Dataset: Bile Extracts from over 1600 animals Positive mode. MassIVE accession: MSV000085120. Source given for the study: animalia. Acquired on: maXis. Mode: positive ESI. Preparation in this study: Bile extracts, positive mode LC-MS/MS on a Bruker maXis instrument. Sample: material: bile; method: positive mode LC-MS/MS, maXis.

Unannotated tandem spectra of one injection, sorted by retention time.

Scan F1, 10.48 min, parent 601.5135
Strong (> 30 %): 599.532; 601.511
Medium (5–30 %): 134.096; 135.083; 147.133; 195.129; 287.230; 360.325; 569.497; 570.378; 570.458; 570.527; 598.405; 598.492

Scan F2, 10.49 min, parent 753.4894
Strong (> 30 %): 617.512; 618.525
Medium (5–30 %): 369.347; 381.301; 383.214; 475.304; 617.336; 617.418; 619.523; 749.634; 750.565; 751.505; 751.575; 751.624

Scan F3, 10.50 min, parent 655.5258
Strong (> 30 %): 655.526
Medium (5–30 %): 623.496
Weak (≤ 5 %): 543.476; 589.509; 591.497; 624.502; 625.514; 626.468; 626.511; 627.407; 652.550; 653.343; 653.461; 653.547

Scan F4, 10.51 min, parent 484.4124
Strong (> 30 %): 218.121; 484.412
Medium (5–30 %): 219.122
Weak (≤ 5 %): 149.083; 200.199; 220.128; 283.242

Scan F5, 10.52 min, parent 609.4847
Strong (> 30 %): 175.151; 207.176; 353.244; 607.522; 609.489
Medium (5–30 %): 111.083; 119.090; 177.164; 208.175; 219.105; 237.110; 238.108; 354.242; 606.446

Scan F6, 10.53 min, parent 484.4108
Strong (> 30 %): 484.411
Medium (5–30 %): 218.119; 219.121
Weak (≤ 5 %): 218.073; 220.128; 283.250

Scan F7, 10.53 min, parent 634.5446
Strong (> 30 %): 353.242; 634.546
Medium (5–30 %): 111.085; 175.150; 207.174; 208.183; 354.240; 631.525; 631.588; 632.532
Weak (≤ 5 %): 124.090; 305.256; 348.291; 632.468

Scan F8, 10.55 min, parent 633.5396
Strong (> 30 %): 633.541
Medium (5–30 %): 207.174; 353.247; 631.515
Weak (≤ 5 %): 124.091; 175.147; 208.179; 222.149; 263.123; 266.173; 305.231; 353.147; 354.243; 630.506

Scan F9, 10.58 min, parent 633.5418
Strong (> 30 %): 633.540
Medium (5–30 %): 353.241; 631.522
Weak (≤ 5 %): 124.089; 175.148; 206.152; 207.174; 222.141; 261.102; 262.114; 263.124; 266.171; 630.419; 630.519

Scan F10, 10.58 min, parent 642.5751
Strong (> 30 %): 642.573
Medium (5–30 %): 610.514; 611.520; 639.540; 640.542
Weak (≤ 5 %): 159.124; 206.152; 260.239; 543.477; 609.479; 611.461; 612.503; 639.595; 640.488

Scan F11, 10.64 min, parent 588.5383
Strong (> 30 %): 138.128; 588.542
Medium (5–30 %): 109.074; 121.104; 139.118; 149.136; 186.186; 219.095; 236.095; 290.244; 348.286; 450.430; 586.473; 586.525

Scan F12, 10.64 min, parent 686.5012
Strong (> 30 %): 617.508; 618.512
Medium (5–30 %): 318.153; 616.570; 617.368; 617.405; 619.515; 653.523; 682.598; 683.558; 683.602; 684.525; 684.564; 686.492

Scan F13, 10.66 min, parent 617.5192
Strong (> 30 %): 236.235
Medium (5–30 %): 224.235; 225.249; 250.119; 250.153; 254.225; 254.245; 264.273; 540.004; 584.492; 585.500; 614.500; 614.554; 615.537

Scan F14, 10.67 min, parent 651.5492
Strong (> 30 %): 386.345; 651.547
Medium (5–30 %): 105.071; 252.265; 264.268; 266.267; 282.284; 387.315; 387.357; 648.428; 648.518; 648.555; 648.620; 649.534

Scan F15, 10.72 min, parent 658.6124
Strong (> 30 %): 257.224; 260.232; 274.251; 275.240; 655.507; 655.543; 656.531
Medium (5–30 %): 131.091; 133.101; 161.129; 179.182; 258.232; 292.266; 656.466

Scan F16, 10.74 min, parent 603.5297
Strong (> 30 %): 603.530
Medium (5–30 %): 219.098; 236.236; 237.110; 254.246; 264.272; 601.470; 601.518
Weak (≤ 5 %): 190.095; 222.215; 224.232; 237.244; 338.304; 339.345

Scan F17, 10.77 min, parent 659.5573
Strong (> 30 %): 659.555
Medium (5–30 %): 207.161; 257.223; 260.232; 261.241; 274.251; 275.245; 656.535; 657.532; 657.593
Weak (≤ 5 %): 135.119; 145.102; 258.206; 657.448

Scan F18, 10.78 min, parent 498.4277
Strong (> 30 %): 498.426
Medium (5–30 %): 232.131; 233.139
Weak (≤ 5 %): 232.058; 495.533; 496.591

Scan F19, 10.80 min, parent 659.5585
Strong (> 30 %): 659.555
Medium (5–30 %): 206.155; 656.529; 657.546
Weak (≤ 5 %): 123.122; 165.133; 207.160; 274.249; 591.490; 594.489; 609.457; 626.477; 656.463; 657.431

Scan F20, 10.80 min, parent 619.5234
Strong (> 30 %): 236.240; 253.141; 539.997; 616.556; 617.534; 617.564; 619.527
Medium (5–30 %): 237.238; 393.970; 413.972; 475.988; 477.950; 558.007; 558.046

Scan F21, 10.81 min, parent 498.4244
Strong (> 30 %): 498.428
Medium (5–30 %): 232.134; 233.137
Weak (≤ 5 %): 176.065; 495.603

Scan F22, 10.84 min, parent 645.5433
Strong (> 30 %): 645.535
Medium (5–30 %): 260.237; 262.219; 262.249; 263.264; 264.277; 277.137; 280.267; 611.538; 612.495; 642.549; 642.575; 643.520; 643.570

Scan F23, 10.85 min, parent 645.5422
Strong (> 30 %): 262.253; 645.541
Medium (5–30 %): 222.146; 245.231; 250.252; 260.239; 262.218; 263.259; 264.257; 277.137; 280.271; 642.541; 643.488; 643.562

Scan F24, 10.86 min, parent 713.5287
Strong (> 30 %): 645.539; 646.536
Medium (5–30 %): 162.064; 445.346; 645.409; 646.398; 647.535; 710.579; 711.539; 711.585
Weak (≤ 5 %): 135.116; 335.189; 643.522; 646.449

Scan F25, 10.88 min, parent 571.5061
Strong (> 30 %): 571.506
Medium (5–30 %): 135.108; 151.112; 177.126; 179.146; 180.150; 193.156; 205.159; 289.256; 569.491
Weak (≤ 5 %): 121.108; 124.088; 126.143; 290.253

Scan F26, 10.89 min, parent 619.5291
Strong (> 30 %): 236.237; 264.268; 619.533
Medium (5–30 %): 224.237; 237.248; 254.243; 265.273; 282.283; 352.353; 393.943; 477.996; 540.002; 616.524; 617.535

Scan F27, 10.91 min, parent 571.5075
Strong (> 30 %): 151.112; 571.505
Medium (5–30 %): 95.086; 139.120; 161.131; 175.114; 177.105; 177.128; 178.127; 194.201; 289.254; 290.258; 335.277
Weak (≤ 5 %): 152.127

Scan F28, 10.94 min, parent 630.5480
Strong (> 30 %): 165.097; 165.125; 206.155; 250.253; 261.109; 264.266; 280.262; 303.245; 336.287; 597.469; 598.514; 599.506; 627.508; 628.557

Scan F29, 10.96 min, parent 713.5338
Strong (> 30 %): 645.538; 646.544
Medium (5–30 %): 275.120; 445.368; 455.304; 643.433; 643.485; 643.567; 646.434; 647.552; 710.595; 711.491; 711.547; 711.640

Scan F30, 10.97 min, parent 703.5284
Strong (> 30 %): 335.181; 703.525
Medium (5–30 %): 336.189
Weak (≤ 5 %): 161.134; 333.171; 336.106; 337.192; 349.207; 370.341; 633.553; 700.581; 701.486; 701.543; 701.594

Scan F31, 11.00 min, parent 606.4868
Strong (> 30 %): 238.142
Medium (5–30 %): 121.105; 193.117; 237.096; 238.092; 239.140; 364.357; 465.453; 571.508; 572.537; 603.453; 603.499; 603.530; 604.527

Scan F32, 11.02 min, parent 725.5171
Strong (> 30 %): 357.163
Medium (5–30 %): 123.119; 147.118; 175.149; 339.145; 358.167; 369.348; 656.598; 685.450; 686.426; 722.580; 723.526; 723.574; 725.512

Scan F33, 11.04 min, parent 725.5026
Strong (> 30 %): 339.146; 357.165
Medium (5–30 %): 121.108; 150.083; 223.097; 358.168; 369.343; 656.601; 657.533; 685.431; 686.446; 722.505; 722.588; 723.579

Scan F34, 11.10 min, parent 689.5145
Strong (> 30 %): 321.166; 619.512; 689.509
Medium (5–30 %): 320.181; 322.177; 620.528; 621.537; 686.602
Weak (≤ 5 %): 109.106; 313.272; 323.175; 619.431; 687.555; 687.602

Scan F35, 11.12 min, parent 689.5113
Strong (> 30 %): 321.165; 689.506
Medium (5–30 %): 322.170; 619.523; 620.522
Weak (≤ 5 %): 121.101; 318.175; 320.180; 323.168; 620.411; 621.520; 686.434; 686.578; 687.586

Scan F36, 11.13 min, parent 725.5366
Strong (> 30 %): 357.203
Medium (5–30 %): 223.094; 358.165; 358.201; 359.196; 369.356; 370.350; 655.559; 656.574; 659.556; 685.431; 686.446; 696.573; 723.571

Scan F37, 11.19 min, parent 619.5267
Strong (> 30 %): 252.157
Medium (5–30 %): 253.167; 264.272; 333.956; 393.973; 413.984; 455.991; 475.994; 477.998; 540.013; 558.025; 617.467; 617.557; 619.527

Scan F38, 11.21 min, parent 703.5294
Strong (> 30 %): 335.183; 703.533
Medium (5–30 %): 316.179; 334.199; 335.122; 336.186; 337.197; 349.199; 633.542; 701.521; 701.592
Weak (≤ 5 %): 226.942; 333.162; 700.594

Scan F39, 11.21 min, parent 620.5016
Strong (> 30 %): 252.156
Medium (5–30 %): 252.110; 253.155; 413.986; 415.967; 477.989; 540.009; 541.000; 558.024; 617.568; 620.508
Weak (≤ 5 %): 252.073; 475.946; 557.962

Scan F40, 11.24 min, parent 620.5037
Strong (> 30 %): 252.155; 540.007
Medium (5–30 %): 109.110; 125.992; 253.155; 331.966; 393.971; 455.990; 475.994; 477.911; 477.973; 557.956; 558.021; 617.565

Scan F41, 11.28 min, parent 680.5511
Strong (> 30 %): 95.090; 161.133; 203.180; 259.245; 277.176; 369.339; 370.346; 680.546
Medium (5–30 %): 109.107; 147.104; 201.170; 287.256; 370.311; 597.543

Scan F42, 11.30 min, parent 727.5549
Strong (> 30 %): 223.094; 357.199
Medium (5–30 %): 205.083; 224.106; 231.097; 357.165; 358.208; 360.223; 361.209; 527.461; 685.430; 724.610; 725.548; 725.598

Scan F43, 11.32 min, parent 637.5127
Strong (> 30 %): 637.515
Medium (5–30 %): 109.102; 184.137; 226.958; 250.242; 264.275; 369.367; 635.466; 635.546
Weak (≤ 5 %): 158.945; 254.201; 257.221; 263.180; 287.270

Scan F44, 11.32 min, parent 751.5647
Strong (> 30 %): 383.215; 384.222; 751.564
Medium (5–30 %): 223.100; 231.095; 381.312; 543.435; 544.438; 749.590
Weak (≤ 5 %): 135.116; 205.089; 575.476; 619.523; 685.559

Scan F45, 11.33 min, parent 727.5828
Strong (> 30 %): 223.093
Medium (5–30 %): 149.134; 223.058; 357.147; 357.198; 359.207; 361.226; 660.587; 661.540; 685.390; 685.449; 724.610; 725.540; 725.601

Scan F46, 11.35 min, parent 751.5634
Strong (> 30 %): 383.218; 384.219; 751.562
Medium (5–30 %): 223.097; 385.234; 529.431; 749.619
Weak (≤ 5 %): 231.097; 382.314; 543.428; 619.517; 685.586; 748.603; 749.512

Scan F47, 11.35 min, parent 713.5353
Strong (> 30 %): 342.205; 347.180; 349.196; 645.545; 710.554; 711.553
Medium (5–30 %): 189.050; 343.210; 344.188; 350.207; 561.461; 643.506; 646.548; 647.572

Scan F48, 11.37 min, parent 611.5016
Strong (> 30 %): 611.502
Medium (5–30 %): 135.007; 135.119; 215.145; 264.274; 369.352; 549.409; 609.492

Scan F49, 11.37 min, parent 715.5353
Strong (> 30 %): 349.198; 645.534; 715.536
Medium (5–30 %): 133.104; 347.181; 350.205; 645.442; 646.497; 646.557; 647.551; 712.552; 712.603; 713.573; 713.643

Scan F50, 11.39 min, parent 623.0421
Strong (> 30 %): 252.152; 477.991; 478.974; 540.008; 558.055; 620.456; 621.495
Medium (5–30 %): 123.114; 215.158; 324.261; 363.279; 478.935; 539.949; 593.487

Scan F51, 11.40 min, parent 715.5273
Strong (> 30 %): 349.196; 715.529
Medium (5–30 %): 347.182; 350.202; 645.543
Weak (≤ 5 %): 235.132; 335.186; 348.204; 351.200; 369.332; 646.508; 647.564; 713.557; 713.609

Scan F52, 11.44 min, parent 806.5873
Strong (> 30 %): 670.611; 671.611
Medium (5–30 %): 175.155; 369.351; 370.343; 371.362; 435.320; 435.355; 436.360; 672.587; 672.614; 803.642; 804.684; 804.718

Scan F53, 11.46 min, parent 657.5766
Strong (> 30 %): 289.139
Medium (5–30 %): 107.080; 203.181; 225.148; 243.203; 290.145; 593.467; 625.512; 626.524; 627.550; 654.545; 655.535; 655.575; 655.622

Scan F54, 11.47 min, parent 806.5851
Strong (> 30 %): 670.610; 671.610
Medium (5–30 %): 161.136; 369.342; 435.353; 436.354; 670.459; 670.515; 672.600
Weak (≤ 5 %): 121.106; 370.359; 673.618; 803.568; 804.701

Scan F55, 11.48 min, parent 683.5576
Strong (> 30 %): 683.557
Medium (5–30 %): 319.184; 369.348; 593.446; 651.526; 653.550
Weak (≤ 5 %): 317.176; 614.547; 619.524; 636.515; 637.508; 654.552; 680.541; 681.552

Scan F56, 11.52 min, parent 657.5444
Strong (> 30 %): 657.550
Medium (5–30 %): 112.126; 225.152; 289.138; 290.143; 300.288; 625.511; 626.545; 627.523; 655.564
Weak (≤ 5 %): 259.212; 625.425; 628.527; 637.553

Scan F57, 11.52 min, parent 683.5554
Strong (> 30 %): 683.561
Medium (5–30 %): 119.051; 165.134; 203.161; 217.186; 317.195; 319.171; 370.372; 620.508; 651.492; 651.550; 655.536; 681.521; 681.607

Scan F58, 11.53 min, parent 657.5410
Strong (> 30 %): 657.539
Medium (5–30 %): 117.961; 136.083; 226.950; 229.120; 289.138; 567.432; 618.612; 622.485; 625.508; 626.540; 627.533; 655.434; 655.545

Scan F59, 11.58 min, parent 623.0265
Strong (> 30 %): 264.263; 455.987; 540.002; 623.032
Medium (5–30 %): 236.235; 252.269; 265.277; 331.950; 413.974; 415.960; 475.993; 477.989; 541.002; 558.006

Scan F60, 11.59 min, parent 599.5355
Strong (> 30 %): 179.143; 317.283; 599.536
Medium (5–30 %): 95.090; 123.082; 135.081; 149.138; 177.126; 180.123; 180.150; 205.158; 206.170; 319.300; 335.290

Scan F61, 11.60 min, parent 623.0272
Strong (> 30 %): 236.240; 264.268; 265.272; 477.989; 540.008; 558.019; 623.028
Medium (5–30 %): 252.155; 274.931; 282.281; 289.946; 413.974; 455.991; 475.986

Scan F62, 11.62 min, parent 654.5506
Strong (> 30 %): 621.468; 621.519; 622.516; 654.559
Medium (5–30 %): 211.149; 264.271; 265.275; 433.266; 622.472; 623.527; 625.575; 651.487; 651.543

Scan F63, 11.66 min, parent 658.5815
Strong (> 30 %): 111.119; 119.093; 147.121; 165.127; 206.157; 655.555; 656.507; 656.587

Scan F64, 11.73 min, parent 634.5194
Strong (> 30 %): 266.171
Medium (5–30 %): 264.216; 264.273; 265.233; 267.179; 631.572; 634.526
Weak (≤ 5 %): 236.248; 243.212; 265.273; 363.336; 369.344; 613.591; 632.527

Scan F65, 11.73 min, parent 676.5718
Strong (> 30 %): 308.221
Medium (5–30 %): 153.126; 175.061; 194.146; 206.158; 222.145; 226.955; 243.215; 309.185; 369.347; 370.350; 673.534; 673.573; 674.596

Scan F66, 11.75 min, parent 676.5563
Strong (> 30 %): 308.221
Medium (5–30 %): 147.116; 175.152; 206.155; 308.156; 309.224; 369.337; 370.338; 674.582
Weak (≤ 5 %): 111.964; 123.118; 165.127; 264.257; 645.629

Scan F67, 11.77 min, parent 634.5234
Strong (> 30 %): 266.175
Medium (5–30 %): 99.880; 121.104; 158.966; 250.249; 264.270; 265.254; 267.185; 613.614; 614.612; 631.619; 632.564; 632.599; 634.527

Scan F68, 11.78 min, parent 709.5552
Strong (> 30 %): 341.205; 709.556
Medium (5–30 %): 273.257; 323.202; 324.209; 341.123; 342.202; 643.547; 644.559; 706.493
Weak (≤ 5 %): 323.164; 706.555; 707.469; 707.540

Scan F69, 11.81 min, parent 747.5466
Strong (> 30 %): 379.204; 747.553
Medium (5–30 %): 347.173; 369.326; 376.206; 379.139; 380.201; 380.231; 381.283; 381.308; 383.213; 744.617; 745.592; 745.638

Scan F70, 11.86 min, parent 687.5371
Strong (> 30 %): 319.189; 687.534
Medium (5–30 %): 320.193; 685.423; 685.539; 685.581
Weak (≤ 5 %): 206.154; 317.164; 318.179; 321.196; 369.338; 684.555; 684.643; 685.339

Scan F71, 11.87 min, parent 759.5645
Strong (> 30 %): 239.126; 607.470; 759.565
Medium (5–30 %): 317.174; 389.234; 390.227; 391.199; 391.258; 392.218; 608.430; 608.480; 625.566; 627.559; 685.518

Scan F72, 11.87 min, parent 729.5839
Strong (> 30 %): 361.232; 729.585
Medium (5–30 %): 349.169; 349.199; 359.215; 362.157; 362.235; 363.216; 364.229; 369.358; 377.235; 726.580; 727.573
Weak (≤ 5 %): 121.118

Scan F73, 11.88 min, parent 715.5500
Strong (> 30 %): 349.200; 647.559
Medium (5–30 %): 350.195; 648.532; 648.569
Weak (≤ 5 %): 347.183; 349.097; 350.146; 649.579; 711.522; 712.606; 713.481; 713.602; 715.544

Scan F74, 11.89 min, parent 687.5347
Strong (> 30 %): 319.187; 687.537
Medium (5–30 %): 320.190
Weak (≤ 5 %): 321.199; 684.635; 685.439; 685.579

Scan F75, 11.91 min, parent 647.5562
Strong (> 30 %): 264.268; 265.273
Medium (5–30 %): 109.102; 282.272; 283.286; 284.296; 313.271; 443.991; 644.583
Weak (≤ 5 %): 252.266

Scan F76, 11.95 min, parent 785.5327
Strong (> 30 %): 349.194; 647.557; 717.539; 718.544
Medium (5–30 %): 277.183; 349.119; 350.205; 369.340; 418.254; 648.563; 717.399; 719.548; 720.560; 783.602

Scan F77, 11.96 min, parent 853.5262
Strong (> 30 %): 349.193; 717.542; 718.545
Medium (5–30 %): 350.165; 350.203; 717.421; 718.451; 719.552; 720.542
Weak (≤ 5 %): 219.100; 718.350; 718.401; 719.380; 851.684

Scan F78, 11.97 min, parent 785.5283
Strong (> 30 %): 349.195; 717.543; 718.536
Medium (5–30 %): 161.133; 350.198; 369.344; 418.244; 647.505; 648.494; 649.553; 716.646; 717.377; 717.633; 719.556

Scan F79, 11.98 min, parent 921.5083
Strong (> 30 %): 158.965; 226.952; 349.194; 717.538
Medium (5–30 %): 159.959; 228.953; 311.169; 350.170; 717.452; 718.453; 718.541; 719.594; 918.717; 919.697

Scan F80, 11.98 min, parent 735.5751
Strong (> 30 %): 367.223
Medium (5–30 %): 147.119; 219.209; 349.212; 350.218; 363.194; 364.149; 365.246; 368.229; 369.337; 601.541; 670.605; 671.607; 732.614

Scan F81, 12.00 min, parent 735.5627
Strong (> 30 %): 367.220; 735.567
Medium (5–30 %): 135.115; 150.078; 161.135; 215.172; 226.943; 349.214; 365.251; 367.171; 368.220; 670.618; 732.611; 733.620

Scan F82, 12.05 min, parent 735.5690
Strong (> 30 %): 367.220; 735.561
Medium (5–30 %): 349.210; 350.221; 368.230; 369.216; 369.236
Weak (≤ 5 %): 147.116; 161.129; 226.951; 368.182; 369.347; 670.623; 732.585

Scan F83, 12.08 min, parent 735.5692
Strong (> 30 %): 367.223; 735.567
Medium (5–30 %): 349.206; 368.222
Weak (≤ 5 %): 147.115; 149.134; 161.136; 245.217; 350.210; 367.297; 368.184; 369.231; 369.347; 670.617

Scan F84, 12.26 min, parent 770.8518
Strong (> 30 %): 226.951
Medium (5–30 %): 158.965; 294.935; 362.924; 430.912
Weak (≤ 5 %): 227.956; 228.960; 363.927; 364.926; 498.877

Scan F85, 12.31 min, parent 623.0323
Strong (> 30 %): 477.988; 540.003; 623.035
Medium (5–30 %): 309.945; 331.945; 351.954; 393.965; 413.973; 415.971; 455.993; 457.975; 475.990; 541.012; 558.012

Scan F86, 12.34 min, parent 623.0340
Strong (> 30 %): 477.988; 540.005; 558.012; 623.033
Medium (5–30 %): 289.942; 290.924; 291.937; 331.952; 393.972; 413.979; 415.973; 455.983; 475.995; 541.004

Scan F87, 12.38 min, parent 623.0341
Strong (> 30 %): 477.988; 540.005; 623.032
Medium (5–30 %): 331.956; 351.958; 393.969; 395.966; 413.977; 415.971; 455.987; 457.980; 475.993; 540.988; 558.015

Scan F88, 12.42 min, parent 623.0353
Strong (> 30 %): 477.987; 540.006; 558.019; 623.034
Medium (5–30 %): 289.943; 331.952; 351.951; 393.968; 413.979; 415.968; 455.988; 475.992; 541.006; 559.026

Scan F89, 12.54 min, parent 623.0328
Strong (> 30 %): 477.990; 540.006; 558.018; 623.033
Medium (5–30 %): 289.945; 331.952; 351.961; 393.971; 413.977; 415.973; 455.986; 457.982; 475.993; 541.006

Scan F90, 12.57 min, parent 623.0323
Strong (> 30 %): 477.990; 540.005; 558.017; 623.032
Medium (5–30 %): 289.944; 331.954; 351.957; 393.971; 413.974; 415.968; 455.988; 457.982; 475.993; 541.009

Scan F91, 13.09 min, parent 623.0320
Strong (> 30 %): 477.990; 540.005; 558.016; 623.032
Medium (5–30 %): 289.945; 331.952; 351.961; 393.970; 413.978; 415.973; 455.987; 457.985; 475.994; 541.010
